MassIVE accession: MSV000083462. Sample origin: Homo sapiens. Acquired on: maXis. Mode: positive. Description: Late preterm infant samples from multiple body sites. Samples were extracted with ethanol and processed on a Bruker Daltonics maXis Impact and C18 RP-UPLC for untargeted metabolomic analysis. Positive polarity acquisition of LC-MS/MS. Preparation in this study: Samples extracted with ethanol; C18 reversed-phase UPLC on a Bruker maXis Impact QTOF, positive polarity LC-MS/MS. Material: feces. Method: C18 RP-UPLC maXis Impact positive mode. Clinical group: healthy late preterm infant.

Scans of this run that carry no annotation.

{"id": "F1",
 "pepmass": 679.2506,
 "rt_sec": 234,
 "mz_values": [365.1350, 337.1032, 366.1372, 338.1078, 677.3610, 367.1385],
 "intensity_values": [100, 50, 23, 9, 7, 4]}

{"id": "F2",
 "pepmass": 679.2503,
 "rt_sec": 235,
 "mz_values": [365.1349, 337.1047, 366.1389, 338.1086, 677.3660, 367.1410],
 "intensity_values": [100, 45, 21, 11, 3, 3]}

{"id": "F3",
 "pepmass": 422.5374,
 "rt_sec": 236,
 "mz_values": [131.0022, 149.0120, 167.0254, 180.9900, 285.0664, 233.0764, 247.0881, 152.9963, 215.0181, 162.9762, 105.0332, 197.0152, 151.0079],
 "intensity_values": [100, 79, 72, 53, 30, 20, 20, 17, 17, 16, 15, 15, 15]}

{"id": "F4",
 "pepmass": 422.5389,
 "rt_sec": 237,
 "mz_values": [149.0118, 131.0022, 167.0229, 180.9899, 152.9965, 98.9750, 149.0601, 215.0238, 162.9782, 112.9932, 178.9992, 233.0789, 287.0477],
 "intensity_values": [100, 74, 62, 54, 25, 24, 23, 22, 20, 17, 16, 14, 14]}

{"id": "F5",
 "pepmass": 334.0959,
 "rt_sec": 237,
 "mz_values": [149.0594, 105.0337, 150.0629, 215.0226, 106.0376, 151.0648],
 "intensity_values": [100, 31, 12, 5, 3, 2]}

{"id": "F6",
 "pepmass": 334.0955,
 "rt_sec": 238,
 "mz_values": [149.0595, 105.0337, 150.0622, 215.0234, 149.0110, 106.0373],
 "intensity_values": [100, 30, 9, 3, 2, 2]}

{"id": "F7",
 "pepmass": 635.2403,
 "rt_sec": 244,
 "mz_values": [246.9797, 487.1651, 543.1896, 228.9701, 469.1564, 264.9906, 337.1033, 488.1665, 247.9834, 544.1938, 248.9756, 561.1962, 131.0013, 489.1685, 323.1859, 407.0521, 297.2233, 579.2255],
 "intensity_values": [100, 39, 30, 24, 23, 19, 15, 12, 8, 7, 5, 5, 4, 4, 4, 3, 3, 3]}

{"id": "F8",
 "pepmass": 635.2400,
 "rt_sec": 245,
 "mz_values": [246.9794, 487.1649, 543.1924, 228.9684, 469.1564, 264.9880, 337.1057, 488.1738, 489.1688, 544.1959, 561.2043, 470.1590, 149.0125, 133.0847, 325.1977, 167.0245, 247.9813, 407.0530],
 "intensity_values": [100, 44, 25, 23, 15, 14, 12, 9, 6, 5, 5, 5, 5, 4, 4, 4, 3, 3]}

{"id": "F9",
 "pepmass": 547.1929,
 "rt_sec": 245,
 "mz_values": [337.1038, 338.1068, 233.0774, 339.1140],
 "intensity_values": [100, 19, 12, 4]}

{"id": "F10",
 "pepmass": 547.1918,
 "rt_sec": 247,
 "mz_values": [337.1037, 338.1077, 233.0779, 339.1083],
 "intensity_values": [100, 21, 14, 2]}

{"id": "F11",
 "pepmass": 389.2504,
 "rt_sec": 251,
 "mz_values": [389.2495, 215.0210, 197.0146, 149.0612, 295.0473, 285.0692, 178.9979, 149.0203, 371.2601, 160.9914, 353.2436, 167.0224],
 "intensity_values": [100, 13, 6, 5, 4, 4, 4, 4, 3, 3, 3, 3]}

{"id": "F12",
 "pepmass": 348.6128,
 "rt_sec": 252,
 "mz_values": [105.0339, 149.0587, 247.0843, 215.0235, 197.0110, 303.1119, 241.0970, 179.0029, 123.0810, 165.1222],
 "intensity_values": [100, 48, 47, 40, 36, 36, 30, 29, 25, 22]}

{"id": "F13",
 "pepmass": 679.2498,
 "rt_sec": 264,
 "mz_values": [365.1349, 337.1044, 366.1388, 338.1062, 367.1434],
 "intensity_values": [100, 51, 22, 10, 3]}

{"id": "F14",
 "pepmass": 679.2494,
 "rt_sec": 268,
 "mz_values": [365.1353, 337.1028, 366.1392, 338.1071, 367.1373],
 "intensity_values": [100, 49, 26, 11, 4]}

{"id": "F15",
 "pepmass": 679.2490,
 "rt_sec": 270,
 "mz_values": [365.1352, 337.1039, 366.1395, 338.1092, 367.1443, 365.0693],
 "intensity_values": [100, 59, 29, 11, 3, 3]}

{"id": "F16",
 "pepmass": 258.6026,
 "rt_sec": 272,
 "mz_values": [105.0336, 215.0222, 197.0122, 163.0749, 179.0011, 160.9908, 106.0361, 198.0139, 95.0486, 164.0790, 216.0258, 229.0391, 131.0020, 211.0278, 133.0155, 233.0336, 77.0390, 151.0280],
 "intensity_values": [100, 66, 42, 35, 25, 13, 7, 6, 5, 5, 5, 4, 4, 4, 4, 3, 3, 3]}

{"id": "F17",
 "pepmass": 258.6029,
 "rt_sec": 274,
 "mz_values": [105.0333, 163.0752, 215.0225, 197.0115, 149.0110, 167.0227, 130.9997, 106.0382, 178.9996, 160.9901, 198.0150, 184.9862, 95.0489, 77.0358, 133.0138, 211.0294, 164.0769, 229.0390],
 "intensity_values": [100, 45, 40, 30, 23, 17, 16, 13, 13, 6, 5, 5, 4, 4, 4, 3, 3, 3]}

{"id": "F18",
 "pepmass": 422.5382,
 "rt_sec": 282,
 "mz_values": [149.0113, 131.0014, 180.9892, 167.0214, 152.9966, 105.0338, 387.2379, 112.9895, 189.1154, 413.9844, 149.0565, 197.0139, 198.9987, 393.9680, 245.1368],
 "intensity_values": [100, 91, 84, 44, 33, 27, 24, 24, 23, 22, 21, 20, 20, 20, 19]}

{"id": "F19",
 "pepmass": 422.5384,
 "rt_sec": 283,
 "mz_values": [131.0014, 149.0114, 180.9900, 167.0204, 162.9780, 152.9954, 215.0205, 331.9500, 333.9463, 393.9683],
 "intensity_values": [100, 90, 74, 46, 45, 36, 23, 20, 19, 15]}

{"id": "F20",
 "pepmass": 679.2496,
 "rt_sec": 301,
 "mz_values": [365.1352, 337.1047, 366.1393, 338.1078, 367.1403],
 "intensity_values": [100, 51, 23, 11, 4]}

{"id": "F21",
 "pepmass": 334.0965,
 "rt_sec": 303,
 "mz_values": [149.0593, 105.0336, 150.0633, 215.0234, 106.0375, 197.0091, 149.0146],
 "intensity_values": [100, 34, 11, 3, 3, 2, 2]}

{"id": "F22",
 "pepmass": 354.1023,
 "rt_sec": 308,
 "mz_values": [354.1033, 352.2138, 121.0288, 215.0262, 105.0279, 285.0684],
 "intensity_values": [100, 31, 30, 27, 25, 23]}

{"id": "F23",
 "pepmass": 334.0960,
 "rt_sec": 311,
 "mz_values": [149.0597, 105.0335, 150.0627, 215.0239, 106.0369, 149.0135, 169.0202, 197.0105, 167.0231],
 "intensity_values": [100, 33, 11, 4, 3, 3, 2, 2, 2]}

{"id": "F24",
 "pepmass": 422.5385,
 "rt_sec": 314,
 "mz_values": [149.0129, 131.0017, 167.0226, 180.9882, 105.0355, 355.2628, 152.9947, 162.9804, 197.0134, 215.0218, 134.9926, 231.0580, 393.9736, 116.9853, 420.2466, 233.0774, 285.0632, 149.0604],
 "intensity_values": [100, 65, 52, 50, 24, 23, 23, 21, 21, 20, 16, 16, 15, 15, 15, 15, 13, 13]}

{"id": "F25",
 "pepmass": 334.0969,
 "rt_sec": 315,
 "mz_values": [149.0594, 105.0335, 150.0627, 215.0232, 197.0092, 106.0376, 165.0554, 149.0120, 151.0078],
 "intensity_values": [100, 24, 10, 4, 3, 3, 3, 2, 2]}

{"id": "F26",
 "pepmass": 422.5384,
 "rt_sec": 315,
 "mz_values": [149.0122, 131.0020, 180.9885, 167.0193, 149.0591, 162.9790, 198.9969, 152.9982, 112.9905, 420.2618],
 "intensity_values": [100, 79, 67, 57, 22, 21, 16, 15, 15, 15]}

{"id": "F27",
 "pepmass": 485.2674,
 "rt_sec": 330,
 "mz_values": [162.1125, 409.0545, 426.1924, 215.0215, 149.0605, 267.0577, 408.0582, 163.1133, 391.0875, 427.1968, 285.0603, 197.0098, 371.0774, 313.1012, 105.0324, 324.1537, 342.1573, 410.0584],
 "intensity_values": [100, 22, 16, 13, 12, 9, 9, 8, 7, 7, 6, 6, 5, 5, 4, 4, 4, 4]}

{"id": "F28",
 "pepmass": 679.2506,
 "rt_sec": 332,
 "mz_values": [365.1352, 337.1034, 366.1379, 338.1083, 367.1435],
 "intensity_values": [100, 54, 22, 11, 3]}

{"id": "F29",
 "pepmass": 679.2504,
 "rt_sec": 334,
 "mz_values": [365.1353, 337.1038, 366.1392, 338.1071, 367.1441, 365.0630, 339.1097],
 "intensity_values": [100, 56, 24, 9, 2, 2, 2]}

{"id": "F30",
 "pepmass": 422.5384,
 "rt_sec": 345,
 "mz_values": [149.0111, 131.0006, 167.0231, 180.9901, 215.0223, 105.0337, 116.9857, 153.0026, 331.9463, 98.9779],
 "intensity_values": [100, 73, 48, 30, 21, 14, 13, 12, 11, 10]}

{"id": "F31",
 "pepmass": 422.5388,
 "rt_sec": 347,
 "mz_values": [149.0117, 131.0001, 167.0224, 180.9895, 152.9932, 162.9799, 112.9904, 105.0346, 265.0103, 413.9821],
 "intensity_values": [100, 96, 82, 48, 34, 30, 26, 17, 16, 15]}

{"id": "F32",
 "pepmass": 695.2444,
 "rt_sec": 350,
 "mz_values": [381.1299, 337.1040, 382.1344, 338.1069, 383.1382, 365.1395, 693.3652],
 "intensity_values": [100, 19, 16, 6, 3, 2, 2]}

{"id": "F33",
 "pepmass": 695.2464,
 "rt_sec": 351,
 "mz_values": [381.1303, 382.1343, 337.1029, 338.1093, 383.1410],
 "intensity_values": [100, 23, 16, 4, 4]}

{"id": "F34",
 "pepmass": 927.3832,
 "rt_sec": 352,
 "mz_values": [927.3815, 867.3548, 868.3616, 807.3381, 687.2968, 622.0312, 365.2049, 869.3778],
 "intensity_values": [100, 27, 17, 7, 4, 4, 3, 3]}

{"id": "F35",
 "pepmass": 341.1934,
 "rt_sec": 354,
 "mz_values": [105.0335, 163.0751, 341.1940, 106.0366, 339.1096, 197.0148, 167.0267, 215.0202],
 "intensity_values": [100, 85, 19, 5, 5, 4, 3, 3]}

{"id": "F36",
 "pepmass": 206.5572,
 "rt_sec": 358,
 "mz_values": [105.0340, 197.0122, 179.0022, 95.0493, 77.0397, 160.9901, 106.0376, 198.0156, 150.9861, 117.0035],
 "intensity_values": [100, 79, 46, 21, 10, 9, 8, 7, 5, 4]}

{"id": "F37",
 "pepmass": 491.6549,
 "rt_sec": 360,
 "mz_values": [334.0961, 149.0596, 105.0335, 475.1057, 371.0797, 335.0989, 215.0225, 389.0900, 285.0643, 476.1089, 150.0629, 197.0123, 267.0536, 179.0018, 345.0635, 106.0370, 372.0836, 273.0762],
 "intensity_values": [100, 64, 41, 30, 13, 12, 10, 10, 9, 9, 7, 7, 7, 4, 4, 3, 3, 3]}

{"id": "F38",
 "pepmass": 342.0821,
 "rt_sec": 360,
 "mz_values": [105.0337, 149.0597, 150.9837, 283.0257, 212.9840, 238.9996, 163.0752, 195.0094, 168.9952, 106.0371, 95.0493, 230.9952, 150.0629, 265.0132, 194.9731, 176.9986, 220.9890, 284.0287],
 "intensity_values": [100, 63, 20, 19, 19, 19, 12, 11, 9, 9, 7, 6, 6, 6, 5, 5, 4, 3]}

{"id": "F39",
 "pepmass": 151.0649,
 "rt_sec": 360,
 "mz_values": [105.0351, 95.0492, 77.0392, 149.0595, 106.0381, 96.0527, 78.0421],
 "intensity_values": [100, 34, 26, 18, 16, 4, 3]}

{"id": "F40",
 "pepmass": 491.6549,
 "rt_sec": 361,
 "mz_values": [334.0960, 149.0596, 105.0335, 475.1056, 371.0797, 215.0222, 335.0989, 285.0641, 389.0901, 476.1084, 197.0119, 150.0627, 267.0534, 179.0018, 345.0641, 106.0370, 372.0828, 273.0768],
 "intensity_values": [100, 71, 48, 32, 14, 13, 12, 10, 10, 9, 9, 8, 8, 5, 4, 4, 3, 3]}

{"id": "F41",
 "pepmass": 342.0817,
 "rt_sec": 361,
 "mz_values": [105.0335, 149.0595, 238.9999, 283.0261, 163.0746, 212.9844, 150.9838, 195.0100, 168.9946, 265.0122, 150.0638, 106.0373, 230.9952, 194.9742, 95.0488, 176.9994, 240.0014, 257.0099],
 "intensity_values": [100, 60, 20, 20, 16, 16, 15, 10, 8, 7, 7, 6, 5, 5, 4, 4, 3, 3]}

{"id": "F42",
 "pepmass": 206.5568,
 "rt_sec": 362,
 "mz_values": [105.0340, 197.0122, 179.0018, 95.0500, 160.9913, 77.0388, 150.9827, 117.0016, 168.9903, 180.0044],
 "intensity_values": [100, 94, 55, 30, 23, 14, 14, 12, 6, 5]}

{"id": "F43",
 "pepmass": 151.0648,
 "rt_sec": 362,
 "mz_values": [105.0354, 95.0491, 77.0391, 149.0599, 106.0378, 96.0528, 78.0424],
 "intensity_values": [100, 36, 26, 18, 17, 3, 3]}

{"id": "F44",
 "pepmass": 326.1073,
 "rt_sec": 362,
 "mz_values": [149.0596, 105.0334, 199.0456, 150.0635, 95.0497, 181.0379, 225.0605, 251.0748, 303.0697, 207.0487, 106.0358, 285.0567, 163.0211, 226.0605, 201.0459, 163.0741, 227.0643],
 "intensity_values": [100, 84, 11, 10, 6, 5, 5, 4, 4, 3, 3, 3, 2, 2, 2, 2, 2]}

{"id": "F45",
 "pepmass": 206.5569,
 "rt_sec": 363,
 "mz_values": [105.0344, 197.0123, 179.0009, 95.0478, 77.0387, 160.9899, 150.9831, 117.0043, 56.9663, 106.0409, 198.0110, 184.0063, 95.0213, 196.9750, 168.9993],
 "intensity_values": [100, 97, 50, 35, 18, 17, 8, 7, 6, 6, 5, 4, 4, 4, 4]}

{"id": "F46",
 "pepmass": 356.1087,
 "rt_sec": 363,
 "mz_values": [149.0596, 105.0336, 215.0218, 197.0117, 311.0810, 285.0631, 178.9996, 267.0503, 150.0638, 160.9896, 181.0362, 106.0356, 163.0761, 95.0469],
 "intensity_values": [100, 59, 19, 18, 10, 8, 7, 5, 4, 4, 4, 2, 2, 2]}

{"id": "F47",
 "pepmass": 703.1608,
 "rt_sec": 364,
 "mz_values": [407.0563, 409.0530, 408.0599, 389.0454, 285.0633, 149.0591, 410.0570, 391.0433, 267.0526, 390.0480, 371.0770, 215.0232],
 "intensity_values": [100, 32, 20, 17, 6, 6, 4, 4, 3, 3, 3, 3]}

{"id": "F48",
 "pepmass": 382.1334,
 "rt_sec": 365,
 "mz_values": [149.0586, 382.1335, 105.0336, 285.0691, 179.0000, 334.0951, 197.0110, 215.0255, 355.2139, 373.2235, 371.0822, 337.2054, 109.0988, 150.0668],
 "intensity_values": [100, 97, 35, 22, 20, 19, 18, 18, 16, 14, 13, 10, 10, 10]}

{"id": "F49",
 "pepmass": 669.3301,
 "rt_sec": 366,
 "mz_values": [373.2251, 391.2355, 374.2278, 669.3337, 337.1044, 355.2155, 338.1072, 392.2398, 353.0777, 375.2268, 371.2075, 407.0584, 391.0922, 396.2389, 359.1700, 163.0774, 622.0290, 355.2761],
 "intensity_values": [100, 33, 23, 15, 10, 10, 8, 6, 6, 4, 3, 3, 3, 3, 3, 2, 2, 2]}

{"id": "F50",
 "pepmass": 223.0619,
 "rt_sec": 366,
 "mz_values": [215.0220, 105.0347, 197.0116, 179.0014, 95.0501, 160.9927, 149.0143, 77.0394, 106.0398, 119.0027, 100.9931, 198.0162, 131.0024, 56.9670, 145.0177, 209.0109, 181.0378, 116.9999],
 "intensity_values": [100, 88, 69, 26, 22, 12, 12, 11, 8, 7, 7, 5, 5, 5, 5, 4, 4, 4]}

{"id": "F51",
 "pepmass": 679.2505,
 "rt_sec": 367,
 "mz_values": [365.1345, 337.1035, 366.1384, 338.1070, 501.3550, 367.1416],
 "intensity_values": [100, 57, 24, 12, 5, 3]}

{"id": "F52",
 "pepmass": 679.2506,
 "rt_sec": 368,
 "mz_values": [365.1353, 337.1041, 366.1389, 338.1074, 501.3513, 367.1410],
 "intensity_values": [100, 47, 20, 11, 3, 3]}

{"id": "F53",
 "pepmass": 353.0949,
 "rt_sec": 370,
 "mz_values": [233.0784, 105.0341, 149.0582, 179.0050, 215.0213, 234.0810, 197.0146, 351.2142, 95.0487, 149.0155, 285.0670],
 "intensity_values": [100, 11, 7, 6, 6, 5, 5, 5, 4, 4, 4]}

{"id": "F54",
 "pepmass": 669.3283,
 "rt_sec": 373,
 "mz_values": [337.1039, 373.2252, 338.1061, 391.2352, 669.3290, 355.2153, 374.2263, 622.0302, 392.2356, 371.2102, 339.1140, 353.1565, 369.1917, 407.0540, 356.2200, 149.0591, 375.2268, 353.0798],
 "intensity_values": [100, 47, 25, 22, 13, 11, 8, 5, 5, 4, 4, 3, 2, 2, 2, 2, 2, 2]}

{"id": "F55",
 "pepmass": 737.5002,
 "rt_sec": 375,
 "mz_values": [737.4978, 337.1048, 734.3329, 184.0723, 614.2855, 735.4731],
 "intensity_values": [100, 6, 4, 4, 4, 3]}

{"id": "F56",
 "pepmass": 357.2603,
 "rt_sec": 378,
 "mz_values": [357.2602, 105.0335, 163.0753, 355.2791, 149.0609, 215.0235, 303.0854],
 "intensity_values": [100, 14, 13, 6, 3, 3, 2]}

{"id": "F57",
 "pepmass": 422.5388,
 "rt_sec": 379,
 "mz_values": [149.0127, 180.9894, 131.0021, 167.0225, 152.9938, 162.9813, 249.0672, 133.0875, 267.0566, 105.0335, 215.0194],
 "intensity_values": [100, 72, 62, 46, 34, 33, 24, 21, 21, 20, 19]}

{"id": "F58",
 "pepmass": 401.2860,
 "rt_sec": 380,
 "mz_values": [401.2869, 149.0606, 215.0213, 399.3103, 197.0126, 105.0334, 345.1426, 285.0670, 179.0030, 216.0268, 311.1913, 329.1993, 163.0721, 267.0529],
 "intensity_values": [100, 11, 10, 9, 6, 5, 5, 4, 4, 3, 3, 3, 2, 2]}

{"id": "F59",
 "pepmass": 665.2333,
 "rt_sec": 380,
 "mz_values": [351.1194, 337.1043, 352.1237, 338.1083, 353.1270],
 "intensity_values": [100, 67, 18, 14, 3]}

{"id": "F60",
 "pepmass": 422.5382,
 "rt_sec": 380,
 "mz_values": [149.0112, 180.9896, 131.0003, 152.9931, 167.0242, 175.0129, 112.9923],
 "intensity_values": [100, 87, 49, 22, 22, 18, 18]}

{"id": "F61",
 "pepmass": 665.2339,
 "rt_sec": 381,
 "mz_values": [351.1196, 337.1040, 352.1238, 338.1087, 353.1245, 339.1077],
 "intensity_values": [100, 83, 20, 17, 4, 3]}

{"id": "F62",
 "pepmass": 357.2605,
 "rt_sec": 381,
 "mz_values": [357.2616, 105.0327, 163.0746, 355.2830, 215.0221, 149.0580, 249.0650],
 "intensity_values": [100, 24, 16, 9, 4, 4, 3]}

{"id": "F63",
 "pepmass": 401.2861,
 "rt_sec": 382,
 "mz_values": [401.2861, 215.0233, 149.0600, 105.0335, 399.3097, 197.0124, 267.0576, 285.0693, 329.1981, 163.0759, 345.1405, 311.1873, 160.9900, 239.0025, 347.2127],
 "intensity_values": [100, 11, 11, 11, 8, 4, 2, 2, 2, 2, 2, 2, 2, 2, 2]}

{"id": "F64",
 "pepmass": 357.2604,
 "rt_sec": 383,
 "mz_values": [357.2605, 105.0330, 163.0737, 215.0247, 355.2785, 149.0605, 197.0067],
 "intensity_values": [100, 27, 23, 13, 10, 6, 5]}

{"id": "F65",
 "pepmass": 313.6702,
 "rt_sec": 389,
 "mz_values": [149.0594, 105.0333, 184.0730, 150.0623, 131.0012, 104.1057, 149.0154, 106.0371, 228.9807, 95.0496],
 "intensity_values": [100, 37, 9, 7, 3, 3, 3, 3, 2, 2]}

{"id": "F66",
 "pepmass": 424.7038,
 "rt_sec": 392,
 "mz_values": [149.0124, 131.0011, 335.1870, 180.9888, 149.0593, 152.9941, 167.0221, 353.1976, 105.0362, 184.0712, 215.0204, 104.1074, 163.0760, 162.9815, 285.0692, 197.0145, 424.7036, 393.9619],
 "intensity_values": [100, 98, 93, 91, 61, 54, 52, 48, 35, 35, 29, 28, 24, 23, 22, 19, 19, 18]}

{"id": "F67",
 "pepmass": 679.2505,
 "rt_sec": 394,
 "mz_values": [337.1041, 365.1350, 338.1069, 366.1386, 339.1099],
 "intensity_values": [100, 59, 18, 13, 3]}

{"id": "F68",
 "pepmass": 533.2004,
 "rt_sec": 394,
 "mz_values": [503.1361, 105.0335, 362.1270, 163.0752, 504.1405, 215.0226, 363.1290, 521.1459, 399.1100, 197.0112, 164.0785, 505.1407, 106.0374, 359.0782, 179.0010, 522.1504, 301.1081, 313.0997],
 "intensity_values": [100, 98, 90, 83, 35, 18, 12, 12, 11, 10, 9, 8, 7, 5, 5, 4, 3, 3]}

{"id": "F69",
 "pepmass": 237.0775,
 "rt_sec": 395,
 "mz_values": [215.0220, 105.0342, 197.0120, 179.0009, 160.9911, 131.0028, 95.0485, 77.0383, 106.0364, 149.0119, 233.0332, 216.0242, 167.0223, 198.0188, 151.0276, 180.0074, 133.0171],
 "intensity_values": [100, 99, 65, 42, 26, 14, 12, 11, 8, 8, 7, 7, 6, 4, 4, 3, 3]}

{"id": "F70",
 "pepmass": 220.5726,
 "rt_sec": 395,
 "mz_values": [215.0233, 105.0348, 197.0122, 179.0012, 150.9823, 160.9904, 95.0486, 77.0392, 216.0234, 149.0082, 180.0038, 167.0216, 168.9961, 214.9851, 117.0028],
 "intensity_values": [100, 88, 67, 34, 21, 17, 16, 16, 7, 6, 6, 6, 6, 5, 5]}

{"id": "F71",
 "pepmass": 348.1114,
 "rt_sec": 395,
 "mz_values": [105.0327, 215.0238, 149.0593, 197.0118, 163.0762, 160.9915, 216.0249, 179.0028, 95.0498, 345.0614, 106.0384, 198.0136, 150.0625, 164.0765, 166.0823, 180.0041],
 "intensity_values": [100, 57, 54, 38, 16, 16, 14, 14, 9, 9, 8, 7, 6, 5, 5, 5]}

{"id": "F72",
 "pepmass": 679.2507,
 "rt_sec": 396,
 "mz_values": [337.1039, 365.1356, 338.1071, 366.1389, 339.1092],
 "intensity_values": [100, 60, 19, 14, 3]}

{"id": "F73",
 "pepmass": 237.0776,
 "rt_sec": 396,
 "mz_values": [105.0343, 215.0225, 197.0114, 179.0005, 149.0116, 95.0484, 131.0002, 160.9912, 163.0757, 106.0383, 77.0397, 216.0251, 109.0279, 133.0166, 233.0372, 191.0575],
 "intensity_values": [100, 85, 48, 32, 16, 14, 13, 11, 6, 5, 5, 4, 4, 4, 4, 3]}

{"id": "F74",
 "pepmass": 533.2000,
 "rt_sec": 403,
 "mz_values": [163.0752, 362.1271, 105.0336, 503.1364, 399.1105, 521.1462, 301.1084, 504.1397, 215.0223, 381.0999, 363.1297, 164.0781, 522.1502, 400.1134, 197.0117, 106.0372, 179.0009, 505.1427],
 "intensity_values": [100, 91, 87, 84, 47, 32, 30, 27, 14, 13, 12, 10, 10, 10, 7, 7, 5, 5]}
